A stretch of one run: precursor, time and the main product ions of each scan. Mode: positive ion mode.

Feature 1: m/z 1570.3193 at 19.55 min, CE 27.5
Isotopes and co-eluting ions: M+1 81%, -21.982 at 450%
Peak m/z: 821.6680; 847.6914; 565.4250; 771.6592; 1466.9419; 914.1942; 569.4827; 551.7097; 495.4387; 435.2358; 274.6278; 180.2085; 173.0983; 160.0039; 121.5384
Rel. Int.: 1.000; 0.910; 0.234; 0.220; 0.199; 0.192; 0.183; 0.182; 0.177; 0.156; 0.139; 0.121; 0.115; 0.113; 0.091

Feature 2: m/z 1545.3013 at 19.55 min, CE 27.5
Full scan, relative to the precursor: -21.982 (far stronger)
Peak m/z: 821.6624; 822.6732; 523.4743; 493.4248; 522.4646; 715.0227; 861.9050; 666.4089; 467.4164; 406.5796; 219.5608; 158.7907; 237.3129; 182.7755; 174.3476; 119.8837; 131.6727
Rel. Int.: 1.000; 0.916; 0.372; 0.275; 0.263; 0.253; 0.241; 0.240; 0.229; 0.222; 0.196; 0.177; 0.169; 0.165; 0.150; 0.135; 0.133

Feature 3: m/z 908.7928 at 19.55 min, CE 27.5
Peak m/z: 91.9529; 183.1754; 109.1016; 95.0857; 493.4253; 760.9998; 691.5853; 609.5118; 237.2112; 273.7614; 405.1215; 492.4808; 323.8176; 261.8030
Rel. Int.: 1.000; 0.633; 0.562; 0.502; 0.409; 0.296; 0.292; 0.292; 0.282; 0.277; 0.246; 0.243; 0.238; 0.225

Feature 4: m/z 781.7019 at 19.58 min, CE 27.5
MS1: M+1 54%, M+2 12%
Peak m/z: 59.0612; 91.9518; 467.3296; 741.3778; 571.3531; 103.0837; 59.0585
Rel. Int.: 1.000; 0.866; 0.302; 0.282; 0.281; 0.253; 0.205

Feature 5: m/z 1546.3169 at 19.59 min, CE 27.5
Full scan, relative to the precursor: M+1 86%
Peak m/z: 797.6652; 771.6498; 823.6786; 543.4411; 521.4592; 515.4050; 597.4905; 493.4283; 489.3943; 745.6353; 549.4907; 569.4589; 571.4759; 467.4131; 575.5078; 547.4812
Rel. Int.: 1.000; 0.666; 0.192; 0.144; 0.086; 0.081; 0.058; 0.056; 0.052; 0.052; 0.051; 0.050; 0.047; 0.036; 0.035; 0.027

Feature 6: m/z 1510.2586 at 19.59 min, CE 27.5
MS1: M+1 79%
Peak m/z: 536.5703; 228.0305; 770.2493; 127.7886; 223.4065; 137.6106
Rel. Int.: 1.000; 0.967; 0.925; 0.893; 0.833; 0.737

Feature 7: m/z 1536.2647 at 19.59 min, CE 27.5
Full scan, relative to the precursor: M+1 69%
Peak m/z: 745.6344; 489.3953; 545.4626; 852.6793; 682.1113; 260.4185; 321.5181; 130.5278; 181.2477; 537.5372; 210.6151; 127.1683; 124.2129
Rel. Int.: 1.000; 0.091; 0.076; 0.074; 0.059; 0.056; 0.056; 0.055; 0.053; 0.053; 0.050; 0.050; 0.049

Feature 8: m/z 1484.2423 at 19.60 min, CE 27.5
Peak m/z: 757.6736; 177.4851; 483.5031; 154.5563; 108.1912
Rel. Int.: 1.000; 0.996; 0.976; 0.883; 0.823

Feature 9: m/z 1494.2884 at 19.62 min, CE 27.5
Peak m/z: 771.6497; 772.6532; 745.6340; 746.6375; 489.3929; 467.4113; 543.4393; 521.4576; 549.4897; 571.4703; 490.3958; 517.4257; 495.4427; 468.4158; 545.4570; 544.4416; 523.4710; 183.1749
Rel. Int.: 1.000; 0.958; 0.584; 0.488; 0.150; 0.125; 0.101; 0.081; 0.080; 0.077; 0.076; 0.063; 0.058; 0.055; 0.052; 0.050; 0.049; 0.048

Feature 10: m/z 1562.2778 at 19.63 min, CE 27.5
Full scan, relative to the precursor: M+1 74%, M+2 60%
Peak m/z: 771.6524; 745.6360; 765.3068; 331.4893; 306.2223; 204.5388; 191.8883; 203.8634; 174.7959; 193.2293; 163.2386; 128.6899
Rel. Int.: 1.000; 0.665; 0.132; 0.112; 0.098; 0.094; 0.088; 0.086; 0.083; 0.080; 0.071; 0.066

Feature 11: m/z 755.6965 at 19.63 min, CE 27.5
Peak m/z: 91.9492; 91.9551; 696.5137; 241.7317; 213.2106
Rel. Int.: 1.000; 0.668; 0.435; 0.400; 0.385

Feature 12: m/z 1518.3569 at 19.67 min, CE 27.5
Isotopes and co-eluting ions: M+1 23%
Peak m/z: 496.4440; 495.4380; 468.4149; 521.4544; 520.4432; 524.4744; 523.4664; 519.4402; 522.4598; 109.1018; 183.1759; 497.4466; 576.5073; 467.4110; 551.4941; 549.4886; 547.4752; 469.4152
Rel. Int.: 1.000; 0.986; 0.662; 0.610; 0.610; 0.590; 0.556; 0.536; 0.535; 0.522; 0.495; 0.488; 0.451; 0.446; 0.442; 0.405; 0.349; 0.339

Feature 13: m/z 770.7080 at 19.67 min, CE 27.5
Peak m/z: 91.9498; 95.0864; 524.4650; 552.4996; 469.4184; 468.4140; 57.0706; 109.1018; 470.4193; 71.0859; 551.4957; 81.0704; 523.4697; 83.0865; 96.0892; 183.1747; 553.4984; 374.3725
Rel. Int.: 1.000; 0.951; 0.852; 0.841; 0.804; 0.709; 0.681; 0.673; 0.639; 0.604; 0.588; 0.578; 0.549; 0.452; 0.445; 0.398; 0.395; 0.394

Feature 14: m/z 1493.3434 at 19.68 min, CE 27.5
Peak m/z: 771.6475; 745.6306; 523.4709; 469.4170; 468.4142; 467.4129; 521.4614; 1349.9965; 1181.9873; 183.1758; 759.5316; 497.4426
Rel. Int.: 1.000; 0.507; 0.258; 0.146; 0.143; 0.131; 0.125; 0.110; 0.108; 0.106; 0.105; 0.102

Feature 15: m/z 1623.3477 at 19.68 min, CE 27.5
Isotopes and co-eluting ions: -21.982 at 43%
Peak m/z: 873.6977; 874.7073; 899.7130; 900.7272; 847.6921; 1558.6365; 1075.8413; 890.4167; 1282.4854; 1190.8217; 389.4789; 222.1586; 151.4176; 165.5344; 143.7975; 118.9831
Rel. Int.: 1.000; 0.958; 0.904; 0.895; 0.494; 0.491; 0.448; 0.414; 0.382; 0.377; 0.335; 0.262; 0.246; 0.234; 0.194; 0.192

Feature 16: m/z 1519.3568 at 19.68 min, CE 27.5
Peak m/z: 797.6659; 745.6267; 771.6437; 523.4687; 495.4395; 496.4424; 497.4480; 193.0917; 810.3669; 1024.5109; 521.4578; 395.5126; 208.9342; 468.4140; 323.3920; 113.5890
Rel. Int.: 1.000; 0.229; 0.228; 0.159; 0.152; 0.117; 0.107; 0.090; 0.090; 0.090; 0.090; 0.089; 0.085; 0.077; 0.071; 0.070

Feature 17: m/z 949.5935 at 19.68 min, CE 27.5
Peak m/z: 90.9772; 158.9645; 91.9539; 91.9477; 226.9525; 685.5807; 484.3826; 82.9203; 808.0446; 336.2234; 137.0072; 363.8860; 82.0220
Rel. Int.: 1.000; 0.750; 0.400; 0.231; 0.196; 0.149; 0.144; 0.141; 0.134; 0.119; 0.117; 0.115; 0.110

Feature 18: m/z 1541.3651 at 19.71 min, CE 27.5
Peak m/z: 519.4419; 521.4577; 495.4415; 467.4135; 522.4636; 601.5220; 109.1015; 520.4440; 496.4451; 547.4721; 523.4732; 575.5038; 183.1754; 576.5101; 549.4861; 123.1176; 493.4281; 263.2367
Rel. Int.: 1.000; 0.773; 0.568; 0.549; 0.389; 0.383; 0.339; 0.328; 0.327; 0.302; 0.293; 0.268; 0.253; 0.218; 0.216; 0.187; 0.181; 0.176

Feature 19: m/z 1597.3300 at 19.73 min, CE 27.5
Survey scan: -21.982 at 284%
Peak m/z: 873.6951; 874.6967; 847.6741; 702.8074; 1391.2343; 598.1111; 521.4624; 425.1785; 145.1769
Rel. Int.: 1.000; 0.751; 0.311; 0.274; 0.254; 0.220; 0.213; 0.204; 0.140

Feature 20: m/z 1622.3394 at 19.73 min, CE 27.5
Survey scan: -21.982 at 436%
Peak m/z: 847.6885; 899.7205; 873.7003; 1549.6560; 801.3966; 231.9642; 155.7088; 115.2082
Rel. Int.: 1.000; 0.776; 0.772; 0.250; 0.219; 0.164; 0.124; 0.096

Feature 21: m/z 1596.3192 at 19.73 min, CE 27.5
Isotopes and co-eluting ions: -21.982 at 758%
Peak m/z: 873.6974; 847.6787; 941.9190; 797.6696; 275.5197; 309.2174; 258.7851; 193.4274; 167.7389; 143.7382; 147.1492; 116.2888; 138.0676
Rel. Int.: 1.000; 0.213; 0.153; 0.134; 0.109; 0.100; 0.088; 0.087; 0.087; 0.081; 0.071; 0.070; 0.064

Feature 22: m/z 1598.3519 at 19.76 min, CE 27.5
Peak m/z: 823.6807; 824.6841; 797.6650; 798.6688; 541.4208; 519.4434; 849.6959; 850.7053; 521.4590; 543.4473; 542.4329; 623.5008; 544.4421; 517.4254; 520.4443; 569.4534; 624.5066; 823.5247
Rel. Int.: 1.000; 0.810; 0.676; 0.575; 0.141; 0.120; 0.109; 0.076; 0.075; 0.066; 0.062; 0.061; 0.058; 0.057; 0.056; 0.053; 0.051; 0.048

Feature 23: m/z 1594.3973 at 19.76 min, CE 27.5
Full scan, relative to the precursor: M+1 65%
Peak m/z: 521.4576; 519.4396; 496.4444; 601.5215; 987.3095; 495.4438; 948.5734; 660.5223; 547.4720; 885.5187; 575.5049; 319.1473; 337.3024; 213.8282; 413.6522; 249.5982; 142.0957; 155.4438
Rel. Int.: 1.000; 0.849; 0.626; 0.485; 0.477; 0.461; 0.423; 0.422; 0.421; 0.389; 0.372; 0.348; 0.328; 0.317; 0.305; 0.273; 0.222; 0.219

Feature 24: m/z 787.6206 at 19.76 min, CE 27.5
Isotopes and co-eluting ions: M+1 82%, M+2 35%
Peak m/z: 184.0742; 91.9539; 185.0775; 91.9476; 618.8339; 374.8517; 371.4554; 272.8801; 428.2587; 421.8239
Rel. Int.: 1.000; 0.219; 0.194; 0.105; 0.075; 0.074; 0.074; 0.073; 0.071; 0.070

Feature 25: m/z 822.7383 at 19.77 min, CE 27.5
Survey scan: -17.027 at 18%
Peak m/z: 91.9539; 91.9477; 81.0706; 524.4678; 95.0863; 625.3574; 567.4531; 236.7485; 630.1291; 398.1871; 650.5866; 87.0643; 99.0530
Rel. Int.: 1.000; 0.496; 0.471; 0.391; 0.366; 0.297; 0.292; 0.283; 0.272; 0.271; 0.269; 0.263; 0.260

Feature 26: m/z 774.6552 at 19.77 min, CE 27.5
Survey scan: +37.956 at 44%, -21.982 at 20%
Peak m/z: 91.9499; 774.6541; 91.9554; 184.0743; 257.7449; 401.8623
Rel. Int.: 1.000; 0.551; 0.482; 0.264; 0.253; 0.247

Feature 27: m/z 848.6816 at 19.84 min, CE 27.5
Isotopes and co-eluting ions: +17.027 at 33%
Peak m/z: 848.6874; 91.9506; 486.3307; 419.6810; 371.8519; 459.2789; 389.4477; 85.1015
Rel. Int.: 1.000; 0.863; 0.211; 0.196; 0.190; 0.186; 0.178; 0.175

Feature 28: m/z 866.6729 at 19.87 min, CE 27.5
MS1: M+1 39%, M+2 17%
Peak m/z: 91.9536; 91.9475; 240.9662; 817.5244; 221.9688; 571.2289; 701.2341; 551.5045; 121.0088; 116.0418; 63.9426
Rel. Int.: 1.000; 0.491; 0.323; 0.304; 0.282; 0.279; 0.278; 0.277; 0.243; 0.229; 0.208

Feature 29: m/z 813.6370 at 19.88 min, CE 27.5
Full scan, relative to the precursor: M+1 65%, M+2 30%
Peak m/z: 184.0740; 91.9484; 91.9550; 264.2697; 265.2732; 57.0703; 234.8378
Rel. Int.: 1.000; 0.494; 0.387; 0.375; 0.163; 0.120; 0.106

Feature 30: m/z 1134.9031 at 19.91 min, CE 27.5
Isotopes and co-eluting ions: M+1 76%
Peak m/z: 184.0737; 91.9528; 86.0966; 355.1684; 249.2208; 132.1610
Rel. Int.: 1.000; 0.253; 0.131; 0.067; 0.063; 0.060

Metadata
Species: Mus musculus
Mass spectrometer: Thermo Q Exactive Orbitrap
Study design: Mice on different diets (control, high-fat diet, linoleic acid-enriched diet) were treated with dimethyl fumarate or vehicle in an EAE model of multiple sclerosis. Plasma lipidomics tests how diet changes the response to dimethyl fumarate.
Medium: linoleic acid-enriched diet
Material: blood plasma
Treatment: vehicle
Sample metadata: diet: LA; sample source: Plasma
Title: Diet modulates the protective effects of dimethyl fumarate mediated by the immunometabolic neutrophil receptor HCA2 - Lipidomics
